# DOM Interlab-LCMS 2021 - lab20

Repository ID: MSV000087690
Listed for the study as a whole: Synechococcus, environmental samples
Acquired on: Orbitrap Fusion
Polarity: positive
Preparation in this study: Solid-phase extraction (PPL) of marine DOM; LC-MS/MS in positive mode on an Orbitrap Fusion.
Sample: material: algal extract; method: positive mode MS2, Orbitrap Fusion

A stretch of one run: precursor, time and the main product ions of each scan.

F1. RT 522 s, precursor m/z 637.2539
moz 637.2526, height 100 / moz 619.2418, height 99 / moz 305.1700, height 16 / moz 319.1913, height 14 / moz 282.9771, height 14 / moz 264.9667, height 9 / moz 305.9930, height 6 / moz 393.2282, height 6 / moz 337.2016, height 6 / moz 360.2184, height 5 / moz 601.2316, height 5 / moz 559.2205, height 4

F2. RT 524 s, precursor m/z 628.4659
moz 296.2923, height 100 / moz 210.2197, height 85 / moz 148.0356, height 26 / moz 148.0425, height 15 / moz 148.0287, height 14 / moz 165.0531, height 13 / moz 333.1782, height 12 / moz 196.2040, height 11 / moz 148.0224, height 11 / moz 148.0493, height 10 / moz 148.0553, height 9 / moz 434.9321, height 7 / moz 183.1727, height 7 / moz 402.2070, height 6 / moz 344.1339, height 6 / moz 376.6793, height 6 / moz 148.0162, height 6 / moz 379.0321, height 6 / moz 358.9944, height 6 / moz 327.8549, height 6 / moz 514.3919, height 6 / moz 586.5743, height 6 / moz 448.7513, height 5 / moz 246.0666, height 5 / moz 309.6848, height 5 / moz 465.5544, height 5 / moz 214.9478, height 5 / moz 148.0681, height 5

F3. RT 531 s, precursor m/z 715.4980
moz 715.4956, height 100 / moz 137.0446, height 44 / moz 415.2673, height 17 / moz 387.2358, height 15 / moz 419.2619, height 9 / moz 447.2932, height 5 / moz 433.2774, height 4 / moz 405.2458, height 4 / moz 279.2292, height 2 / moz 175.1315, height 2

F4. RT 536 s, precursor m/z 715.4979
moz 715.4955, height 100 / moz 137.0446, height 50 / moz 405.2466, height 14 / moz 447.2933, height 12 / moz 387.2362, height 11 / moz 415.2672, height 7 / moz 419.2617, height 5 / moz 433.2772, height 3

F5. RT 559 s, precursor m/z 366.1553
moz 366.1543, height 100 / moz 343.1385, height 81 / moz 189.0038, height 34 / moz 212.0198, height 25 / moz 325.1277, height 20 / moz 174.9887, height 17 / moz 170.9935, height 14 / moz 213.0400, height 13 / moz 270.0735, height 12 / moz 198.0044, height 10 / moz 199.0244, height 10 / moz 167.0351, height 8 / moz 269.0662, height 8 / moz 148.0371, height 8 / moz 153.0196, height 8 / moz 185.0093, height 8 / moz 201.0403, height 7 / moz 173.0092, height 7 / moz 130.9989, height 6 / moz 227.0560, height 6 / moz 154.0148, height 6 / moz 325.1669, height 6 / moz 181.0503, height 5 / moz 237.0767, height 5 / moz 187.0247, height 5 / moz 148.0301, height 5 / moz 195.0298, height 5 / moz 348.1816, height 5

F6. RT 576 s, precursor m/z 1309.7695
moz 313.2711, height 100 / moz 331.2815, height 58 / moz 239.2349, height 23 / moz 163.0588, height 5 / moz 145.0484, height 5

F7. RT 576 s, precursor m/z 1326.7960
moz 313.2710, height 100 / moz 331.2814, height 89 / moz 239.2348, height 21

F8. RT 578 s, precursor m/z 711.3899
moz 711.3867, height 100 / moz 137.0446, height 35 / moz 415.3032, height 21 / moz 509.2687, height 12 / moz 443.1851, height 9 / moz 433.2773, height 6 / moz 549.2521, height 4 / moz 312.2585, height 3 / moz 496.3674, height 3 / moz 148.0337, height 3 / moz 259.1519, height 2 / moz 313.2711, height 2 / moz 148.0406, height 2 / moz 148.0473, height 2 / moz 415.2672, height 2 / moz 260.1554, height 2 / moz 311.2555, height 2 / moz 279.2294, height 2 / moz 148.0271, height 1 / moz 135.1157, height 1

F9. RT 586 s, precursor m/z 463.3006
moz 463.2998, height 100 / moz 291.1906, height 23 / moz 195.0976, height 7 / moz 260.1549, height 3 / moz 148.0327, height 3 / moz 148.0398, height 2 / moz 259.1519, height 2 / moz 148.0462, height 2 / moz 148.0263, height 2 / moz 125.0948, height 2 / moz 148.0194, height 1 / moz 445.2902, height 1 / moz 445.3277, height 1 / moz 148.0527, height 1 / moz 151.1104, height 1 / moz 179.1048, height 1 / moz 357.2824, height 1

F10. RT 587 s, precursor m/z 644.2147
moz 291.0756, height 100 / moz 251.0446, height 81 / moz 349.1169, height 30 / moz 599.1555, height 11 / moz 263.0450, height 9

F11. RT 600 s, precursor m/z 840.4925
moz 481.3488, height 100 / moz 313.2711, height 42 / moz 243.1207, height 32 / moz 123.0795, height 10 / moz 187.0949, height 8 / moz 169.0845, height 4 / moz 151.0741, height 4 / moz 141.0898, height 4

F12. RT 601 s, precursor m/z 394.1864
moz 394.1853, height 100 / moz 371.1701, height 63 / moz 353.1591, height 35 / moz 189.0040, height 32 / moz 270.0740, height 26 / moz 201.0404, height 20 / moz 212.0196, height 19 / moz 148.0323, height 17 / moz 195.1207, height 17 / moz 213.0401, height 16 / moz 156.0309, height 15 / moz 148.0396, height 14 / moz 167.0349, height 13 / moz 148.0461, height 13 / moz 199.0243, height 12 / moz 269.0661, height 11 / moz 348.3227, height 10 / moz 148.0258, height 10 / moz 170.9931, height 10 / moz 174.9883, height 10 / moz 376.2833, height 10 / moz 311.1121, height 9 / moz 366.3346, height 9 / moz 297.0979, height 9 / moz 283.0814, height 8 / moz 353.2635, height 8 / moz 181.0504, height 8 / moz 148.0529, height 7

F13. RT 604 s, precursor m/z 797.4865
moz 455.3695, height 100 / moz 313.2710, height 86 / moz 217.1415, height 46 / moz 239.2348, height 11 / moz 125.0950, height 5

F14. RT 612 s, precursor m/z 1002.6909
moz 313.2711, height 100 / moz 331.2816, height 61 / moz 239.2349, height 25 / moz 257.2454, height 4

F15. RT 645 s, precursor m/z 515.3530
moz 313.2711, height 100 / moz 497.3801, height 51 / moz 259.1518, height 42 / moz 515.3531, height 33 / moz 203.1260, height 18 / moz 125.0951, height 9 / moz 227.1259, height 8 / moz 189.1105, height 7 / moz 241.1414, height 5 / moz 171.1001, height 4

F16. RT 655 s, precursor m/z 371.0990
moz 285.0072, height 100 / moz 355.0669, height 82 / moz 303.0177, height 15 / moz 299.0590, height 13 / moz 268.9760, height 11 / moz 308.0232, height 5 / moz 266.9967, height 4

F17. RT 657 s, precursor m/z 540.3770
moz 327.1985, height 100 / moz 133.0848, height 48 / moz 262.1163, height 27 / moz 540.3742, height 24 / moz 177.1106, height 18 / moz 283.1728, height 5 / moz 239.1469, height 4

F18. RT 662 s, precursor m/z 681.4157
moz 314.2743, height 100 / moz 313.2711, height 84 / moz 484.3676, height 80 / moz 245.1362, height 42 / moz 681.4133, height 26 / moz 246.1395, height 23 / moz 483.3643, height 18 / moz 189.1104, height 11 / moz 213.1102, height 6 / moz 157.0845, height 5 / moz 175.0949, height 5

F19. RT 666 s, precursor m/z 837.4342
moz 837.4312, height 100 / moz 659.3569, height 20 / moz 313.2712, height 15 / moz 497.3049, height 10 / moz 314.2744, height 8 / moz 581.1935, height 7 / moz 640.4871, height 5 / moz 675.3823, height 4 / moz 363.1751, height 3 / moz 148.0344, height 3 / moz 581.2527, height 2 / moz 405.1332, height 2 / moz 419.1403, height 2 / moz 640.4344, height 2 / moz 604.4622, height 2 / moz 148.0413, height 2 / moz 291.1931, height 2 / moz 622.4716, height 2 / moz 148.0477, height 2 / moz 148.0278, height 2 / moz 292.1962, height 1 / moz 402.2548, height 1 / moz 649.3893, height 1 / moz 148.0213, height 1 / moz 239.2346, height 1 / moz 183.0997, height 1 / moz 539.3186, height 1 / moz 347.0918, height 1

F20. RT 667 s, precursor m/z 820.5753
moz 313.2711, height 100 / moz 523.3954, height 42 / moz 467.3695, height 27 / moz 623.4852, height 25 / moz 293.2087, height 18 / moz 605.4732, height 16 / moz 229.1414, height 13 / moz 211.1311, height 11 / moz 285.1672, height 10 / moz 505.3846, height 9 / moz 193.1206, height 9 / moz 367.2450, height 9 / moz 275.1982, height 8 / moz 267.1568, height 8 / moz 385.2551, height 5

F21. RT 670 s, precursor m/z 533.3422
moz 533.3414, height 100 / moz 163.0715, height 81 / moz 221.1128, height 41 / moz 222.0843, height 26 / moz 379.2056, height 11 / moz 221.0766, height 11 / moz 223.0921, height 10 / moz 333.2371, height 10 / moz 267.1179, height 10 / moz 365.1902, height 9 / moz 204.0976, height 8 / moz 148.0326, height 7 / moz 178.0948, height 6 / moz 148.0398, height 5 / moz 207.0612, height 5 / moz 314.2750, height 5 / moz 239.0872, height 5 / moz 148.0264, height 5 / moz 148.0462, height 4 / moz 313.2720, height 4 / moz 249.1445, height 4 / moz 179.1416, height 3

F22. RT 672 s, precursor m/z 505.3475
moz 505.3464, height 100 / moz 225.1078, height 62 / moz 211.0922, height 53 / moz 317.2420, height 4 / moz 148.0375, height 3 / moz 470.3517, height 3 / moz 148.0304, height 3

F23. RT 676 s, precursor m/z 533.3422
moz 533.3399, height 100 / moz 221.1129, height 25 / moz 163.0715, height 23 / moz 178.0948, height 15 / moz 239.0869, height 13 / moz 222.0844, height 13 / moz 207.0610, height 11 / moz 333.2373, height 6 / moz 365.1905, height 6 / moz 223.0921, height 5 / moz 221.0766, height 4 / moz 379.2057, height 4 / moz 204.0977, height 3 / moz 314.2740, height 2 / moz 313.2714, height 2 / moz 498.3835, height 2 / moz 235.1285, height 2 / moz 351.2466, height 2 / moz 249.1436, height 2 / moz 335.2162, height 2 / moz 268.2608, height 2 / moz 219.1210, height 2 / moz 277.1022, height 1 / moz 461.3199, height 1 / moz 259.1517, height 1 / moz 205.0819, height 1 / moz 465.3139, height 1

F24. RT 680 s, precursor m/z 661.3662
moz 661.3644, height 100 / moz 497.3047, height 18 / moz 313.2710, height 3 / moz 405.1260, height 2 / moz 349.1948, height 2 / moz 625.3877, height 2 / moz 369.1493, height 2 / moz 365.2260, height 1 / moz 243.0808, height 1 / moz 475.3238, height 1 / moz 239.2345, height 1

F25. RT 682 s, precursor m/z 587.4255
moz 587.4243, height 100 / moz 291.1906, height 18 / moz 319.2217, height 18

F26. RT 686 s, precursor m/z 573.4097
moz 573.4085, height 100 / moz 305.2061, height 25 / moz 291.1906, height 14

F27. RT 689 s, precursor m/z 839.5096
moz 839.5050, height 100 / moz 497.3047, height 13 / moz 685.4086, height 12 / moz 637.3889, height 6 / moz 313.2711, height 5 / moz 723.4239, height 4 / moz 679.4348, height 3 / moz 583.2660, height 3 / moz 795.5149, height 2 / moz 365.1910, height 2 / moz 381.1490, height 2 / moz 148.0311, height 1 / moz 148.0383, height 1 / moz 314.2747, height 1 / moz 659.4609, height 1 / moz 429.1690, height 1 / moz 365.2269, height 1 / moz 243.0816, height 1 / moz 148.0444, height 1 / moz 148.0248, height 1 / moz 739.4229, height 1 / moz 148.0508, height 1 / moz 148.0184, height 1 / moz 803.4833, height 1 / moz 583.3110, height 1 / moz 211.0922, height 1

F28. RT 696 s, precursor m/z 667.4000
moz 667.3947, height 100 / moz 631.4521, height 6 / moz 411.1586, height 6 / moz 313.2701, height 2 / moz 317.7301, height 1 / moz 621.1775, height 1 / moz 330.8512, height 1 / moz 448.1870, height 1 / moz 354.2290, height 1 / moz 358.2535, height 1 / moz 398.4782, height 1 / moz 473.5677, height 1 / moz 562.3730, height 1 / moz 486.0325, height 1 / moz 470.8637, height 1 / moz 582.6824, height 1 / moz 453.1212, height 1 / moz 562.5717, height 1 / moz 629.4301, height 1 / moz 600.1584, height 1 / moz 156.1259, height 1 / moz 506.6947, height 1 / moz 177.1439, height 1 / moz 160.8966, height 1

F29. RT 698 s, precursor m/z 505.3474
moz 505.3438, height 100 / moz 211.0922, height 77 / moz 249.1442, height 19 / moz 148.0383, height 9 / moz 148.0311, height 8 / moz 148.0443, height 6 / moz 148.0253, height 5 / moz 148.0186, height 4 / moz 148.0507, height 4 / moz 148.0568, height 3 / moz 225.1075, height 3

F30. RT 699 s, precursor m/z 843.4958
moz 843.4919, height 100 / moz 807.5175, height 49 / moz 497.3045, height 21 / moz 333.2006, height 7 / moz 551.2787, height 6 / moz 313.2707, height 3
